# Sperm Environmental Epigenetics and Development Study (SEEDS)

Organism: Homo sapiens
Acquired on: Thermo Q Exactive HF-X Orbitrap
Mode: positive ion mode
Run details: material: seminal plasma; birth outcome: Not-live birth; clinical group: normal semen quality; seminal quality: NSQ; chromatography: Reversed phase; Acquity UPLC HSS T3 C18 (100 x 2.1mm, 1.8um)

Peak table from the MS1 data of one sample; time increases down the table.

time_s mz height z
22 161.0122 2.5e6 -
22 191.9721 2.4e6 -
22 227.9384 2.3e6 -
22 130.9820 1.9e6 -
22 187.0082 1.7e6 -
22 161.9729 1.2e6 -
26 72.0808 7.1e6 -
27 239.6653 8.7e6 2
27 365.2758 6.6e6 1
27 165.1311 3.9e6 -
27 232.6576 2.6e6 -
27 347.2652 2.5e6 -
27 172.1809 2.4e6 -
27 159.6287 2.4e6 -
27 86.0965 2.3e6 -
27 225.0430 2.0e6 -
27 335.2651 1.9e6 -
27 248.8048 1.8e6 -
27 156.1259 1.5e6 -
27 176.0918 1.2e6 -
27 165.6232 1.0e6 -
28 79.5863 2.3e7 -
28 141.1387 1.7e7 -
28 287.1753 1.6e7 -
28 71.5747 1.3e7 -
28 186.1966 1.2e7 1
28 70.0652 6.9e6 -
28 159.1311 4.9e6 -
28 168.1364 4.8e6 -
28 98.0965 4.2e6 -
28 130.1284 2.9e6 -
28 110.0965 2.8e6 -
28 259.2492 2.8e6 -
28 130.1358 2.5e6 -
28 158.1653 2.1e6 -
28 80.0879 1.9e6 -
28 82.0652 1.7e6 -
28 169.1700 1.5e6 -
28 143.1180 1.4e6 -
28 101.1074 1.0e6 -
28 130.1451 9.9e5 -
29 72.0809 2.3e7 1
29 102.1176 9.5e6 -
29 147.1623 4.3e6 -
29 102.1182 3.8e6 -
29 105.0015 3.1e6 -
29 129.1422 1.6e6 -
30 126.9369 2.5e7 -
30 146.9444 2.5e7 1
30 234.9612 2.4e7 -
30 142.9495 2.1e7 1
30 214.9176 2.1e7 -
30 256.8946 2.1e7 -
30 106.9633 1.8e7 -
30 147.1121 1.8e7 -
30 162.9914 1.7e7 -
30 240.9171 1.7e7 -
30 138.9915 1.6e7 -
30 128.9338 1.4e7 1
30 114.9877 1.3e7 -
30 258.9277 1.3e7 -
30 161.0122 1.2e7 -
30 258.8915 1.2e7 -
30 232.9993 1.1e7 -
30 166.9864 1.1e7 -
30 242.9142 1.1e7 -
30 200.9731 1.1e7 -
30 89.9625 9.7e6 -
30 172.9788 9.5e6 -
30 124.9739 9.2e6 -
30 165.0245 9.1e6 -
30 145.0347 8.5e6 -
30 88.9526 8.3e6 -
30 230.9663 8.3e6 -
30 238.8841 7.8e6 -
30 166.6365 7.7e6 -
30 260.9247 7.5e6 -
30 130.0859 7.3e6 -
30 198.9401 7.3e6 -
30 260.8904 7.0e6 -
30 156.5927 6.7e6 3
30 143.0913 6.5e6 -
30 172.9424 5.2e6 -
30 250.9387 5.0e6 -
30 174.9757 4.9e6 -
30 98.9419 4.0e6 -
30 107.9731 4.0e6 -
30 91.0241 3.9e6 -
30 274.9054 3.9e6 -
30 147.0504 3.8e6 -
30 248.9768 3.5e6 -
30 163.0452 3.5e6 -
30 176.9745 3.4e6 -
30 346.9085 3.4e6 -
30 154.9318 3.2e6 -
30 246.9438 3.2e6 -
30 274.9407 3.0e6 -
30 186.9580 2.9e6 -
30 112.9576 2.8e6 -
30 179.0227 2.8e6 -
30 77.0084 2.6e6 -
30 308.2179 2.4e6 -
30 176.9708 2.3e6 -
30 251.1602 2.3e6 -
30 152.9687 2.3e6 -
30 138.1259 2.2e6 -
30 149.5975 2.1e6 -
30 181.0021 2.0e6 -
30 109.5969 1.9e6 -
30 145.6074 1.9e6 -
30 96.9627 1.9e6 -
30 103.9781 1.8e6 -
30 181.1260 1.4e6 -
30 188.9550 1.4e6 -
31 89.1074 1.7e7 -
31 129.1024 1.3e7 -
31 234.1448 9.6e6 -
31 163.1078 6.8e6 -
31 284.1716 4.8e6 -
31 127.1231 3.7e6 -
31 118.9495 1.7e6 -
31 218.1863 1.2e6 -
32 272.9440 8.5e6 -
33 225.2050 2.2e7 1
33 83.0216 2.2e6 -
34 207.0507 2.3e7 -
34 343.0253 1.5e7 -
34 185.0688 9.7e6 -
34 170.0982 5.2e6 -
34 159.9675 3.3e6 -
34 283.1376 2.7e6 -
34 176.9362 2.4e6 -
35 219.0266 2.5e7 -
35 216.0146 1.2e7 -
35 245.2336 2.7e6 -
35 265.0906 1.6e6 -
35 359.1647 1.5e6 -
36 116.0707 1.9e7 -
36 284.1352 1.5e7 -
36 218.1499 9.1e6 -
36 84.0421 8.8e6 -
36 83.0604 4.5e6 -
36 95.0604 2.8e6 -
37 138.5814 3.1e6 -
37 88.0757 2.5e6 -
38 216.0632 1.2e7 -
38 104.0707 1.1e7 -
38 104.1006 8.2e6 -
38 377.2030 5.2e6 -
38 285.1193 4.3e6 -
38 86.0965 3.8e6 -
38 126.0221 3.0e6 -
39 119.0897 1.6e7 -
39 262.1032 1.3e7 -
39 205.0683 1.0e7 -
41 109.0285 1.7e7 -
41 260.0529 1.2e7 -
41 128.0424 1.1e7 -
41 87.0441 1.0e7 -
41 247.0577 9.0e6 -
41 115.0381 8.9e6 -
41 163.0601 8.8e6 -
41 155.0104 7.8e6 -
41 129.0547 7.6e6 -
41 124.0394 7.0e6 -
41 223.0926 6.7e6 -
41 86.0318 6.6e6 -
41 187.0713 6.3e6 -
41 81.0335 6.2e6 -
41 385.1453 5.1e6 -
41 119.0340 4.3e6 -
41 146.0530 4.3e6 -
41 173.0211 4.0e6 -
41 112.9998 3.7e6 -
41 101.0234 3.5e6 -
41 159.0653 3.3e6 -
41 117.0547 3.3e6 -
41 257.0741 3.0e6 -
41 180.0867 2.6e6 -
41 365.1053 2.5e6 -
41 145.0608 2.4e6 -
41 83.0492 2.0e6 -
41 198.0974 1.6e6 -
41 277.1399 2.0e7 -
41 96.0444 1.1e7 -
41 309.1290 6.3e6 -
41 87.0553 1.9e6 -
42 94.0652 2.0e7 -
42 141.0659 1.7e7 -
42 310.1130 1.0e7 1
42 75.0441 5.8e6 -
42 93.0547 5.3e6 -
42 121.0690 4.4e6 -
42 332.0950 3.6e6 -
42 142.0501 1.9e6 -
43 110.0713 9.5e6 -
43 162.0761 8.9e6 -
43 116.0680 8.6e6 -
43 263.0873 8.3e6 -
43 235.1189 7.7e6 -
43 123.0554 7.7e6 -
43 203.1026 7.5e6 -
43 341.1552 6.2e6 -
43 366.1394 6.0e6 -
43 405.1979 5.8e6 -
43 173.0421 5.5e6 -
43 270.1083 5.4e6 -
43 169.0608 4.5e6 -
43 284.0871 4.1e6 -
43 217.0819 3.9e6 -
43 245.0770 3.4e6 -
43 218.1499 3.1e6 -
43 111.0554 2.3e6 -
43 220.0815 1.6e6 -
43 254.1273 1.5e6 -
44 465.1692 2.4e7 -
44 98.0601 1.2e7 -
44 333.1402 1.1e7 -
44 282.1182 9.6e6 -
44 114.0550 5.5e6 -
44 241.0706 5.5e6 -
44 213.0869 5.2e6 -
44 246.1084 4.8e6 -
44 108.0444 4.0e6 -
44 140.0706 3.7e6 -
44 132.0653 3.2e6 -
44 156.0656 2.6e6 -
44 322.0218 2.5e6 -
44 218.1136 2.0e6 -
44 838.3194 1.9e6 -
44 80.0495 1.7e6 -
44 159.0765 1.5e6 -
45 293.0978 2.4e7 1
45 385.1646 1.0e7 -
45 287.2440 8.4e6 -
45 498.1931 7.1e6 -
45 335.0947 4.7e6 -
45 245.1326 4.5e6 1
45 173.0922 1.9e6 -
45 143.0338 1.8e6 -
45 100.0757 1.8e6 -
45 306.0496 1.2e6 -
45 185.0922 1.2e6 -
45 147.0653 1.1e6 -
46 238.0379 1.9e7 -
46 130.0864 1.9e7 1
46 296.4003 1.8e7 -
46 370.1720 1.7e7 -
46 217.1057 1.2e7 -
46 110.0601 9.3e6 -
46 246.0907 8.9e6 -
46 384.1499 7.5e6 -
46 512.1977 6.2e6 1
46 146.0813 5.4e6 -
46 296.6510 5.0e6 -
46 354.1730 4.1e6 -
46 249.0986 4.1e6 -
46 272.1716 3.3e6 -
46 530.2084 2.8e6 -
46 658.2557 2.7e6 -
46 331.1610 1.8e6 -
46 228.0979 1.2e6 -
46 406.1319 1.2e6 -
46 552.1905 1.0e6 -
47 176.0918 2.0e7 1
47 274.0920 1.6e7 1
47 364.1349 4.1e6 -
47 346.0093 2.8e6 -
47 139.5311 2.5e6 -
47 198.1238 2.1e6 -
47 284.0433 1.2e6 -
48 203.0526 1.1e7 -
48 134.1176 1.0e7 -
48 160.0606 7.6e6 -
48 90.0914 3.9e6 -
48 265.0004 2.6e6 -
48 249.0282 2.3e6 -
48 100.0394 1.5e6 -
48 159.0629 1.3e6 -
48 146.1653 1.1e6 -
48 111.0918 9.7e5 -
49 157.0133 2.1e7 -
49 193.0344 2.0e7 -
49 129.0184 2.0e7 -
49 115.0391 1.6e7 -
49 157.0110 1.1e7 -
49 128.0707 9.1e6 1
49 103.0390 6.7e6 -
49 143.0340 4.2e6 -
49 349.1104 4.0e6 -
49 93.6019 1.9e6 -
49 234.0608 1.4e6 -
49 124.0388 1.3e6 -
49 127.0504 8.2e5 -
50 192.0326 7.5e6 -
50 102.1152 5.2e6 -
50 247.0925 3.5e6 -
50 320.1433 3.2e6 -
50 160.5754 2.5e6 -
50 226.5392 2.3e6 -
50 334.1243 1.8e6 -
50 85.0886 1.8e6 -
50 146.0272 1.6e6 -
50 293.1347 1.4e6 -
50 333.9616 1.3e6 -
50 306.0819 1.1e6 -
51 319.4858 1.5e7 3
51 296.3957 1.3e7 -
51 362.5038 1.1e7 3
51 212.1086 7.7e6 -
51 591.7847 7.0e6 2
51 478.7255 5.0e6 -
51 296.6465 5.0e6 -
51 272.1296 4.6e6 -
51 146.0449 4.3e6 -
51 260.0765 4.0e6 -
51 214.0711 2.2e6 -
51 272.3804 2.1e6 -
51 185.0422 2.0e6 -
51 132.9874 1.3e6 -
51 200.0918 1.2e6 -
51 174.9689 7.6e5 -
52 199.0214 2.5e7 -
52 95.0128 1.9e7 -
52 141.0183 1.5e7 -
52 292.1025 9.1e6 1
52 675.2460 8.2e6 1
52 194.0483 6.6e6 -
52 338.1262 5.3e6 -
52 697.2281 4.4e6 1
52 272.6272 4.2e6 -
52 113.0234 3.7e6 -
52 357.0997 3.7e6 -
52 628.2690 3.6e6 -
52 141.0660 3.4e6 -
52 365.0860 3.2e6 -
52 121.0285 1.4e6 -
52 148.9756 1.3e6 -
52 216.0980 1.2e6 -
52 188.9481 1.1e6 -
52 454.1556 9.4e5 -
52 291.0687 7.9e5 -
53 72.0805 1.0e7 -
53 331.6586 5.1e6 2
53 365.1436 3.4e6 -
53 215.6059 3.3e6 -
53 226.4382 2.9e6 -
53 231.1704 2.4e6 -
53 159.0289 2.3e6 -
53 126.0221 1.7e6 -
53 131.0341 1.4e6 -
54 174.0874 5.6e6 -
54 216.1230 5.2e6 -
54 310.1130 2.7e6 -
54 164.0706 2.5e6 -
54 176.1282 2.1e6 -
54 220.0250 1.3e6 -
54 168.1019 1.2e6 -
54 195.0754 1.1e6 -
54 166.0864 1.1e6 -
55 300.6403 2.5e7 -
55 300.8911 1.3e7 -
55 196.0603 8.5e6 -
55 266.0746 5.2e6 -
55 299.0848 3.3e6 -
55 339.1760 3.2e6 -
57 120.0914 2.5e7 1
57 112.0507 2.0e7 -
57 372.1876 1.4e7 -
57 235.1652 1.2e7 -
57 138.0914 1.1e7 -
57 144.1020 9.7e6 -
57 324.6508 7.9e6 -
57 125.0711 6.6e6 -
57 172.1332 6.4e6 -
57 73.0778 2.5e6 -
57 218.0109 1.6e6 -
58 407.6516 1.6e7 -
58 347.1685 4.2e6 -
58 217.1294 4.0e6 -
58 95.0162 3.4e6 -
58 233.1131 3.2e6 -
58 814.2965 1.7e6 -
59 212.1029 2.2e7 1
59 219.0975 1.2e7 -
59 205.1205 1.2e7 -
59 203.1027 1.0e7 -
59 178.0863 6.0e6 -
59 231.1108 4.0e6 -
60 150.9689 1.1e7 -
60 102.9703 1.1e7 -
60 132.9583 1.0e7 -
60 163.9767 1.0e7 -
60 203.1392 9.2e6 -
60 120.9809 6.5e6 -
60 84.9597 6.2e6 -
60 136.9532 5.7e6 -
60 149.9611 5.3e6 -
60 345.1403 4.7e6 -
60 164.9845 4.6e6 -
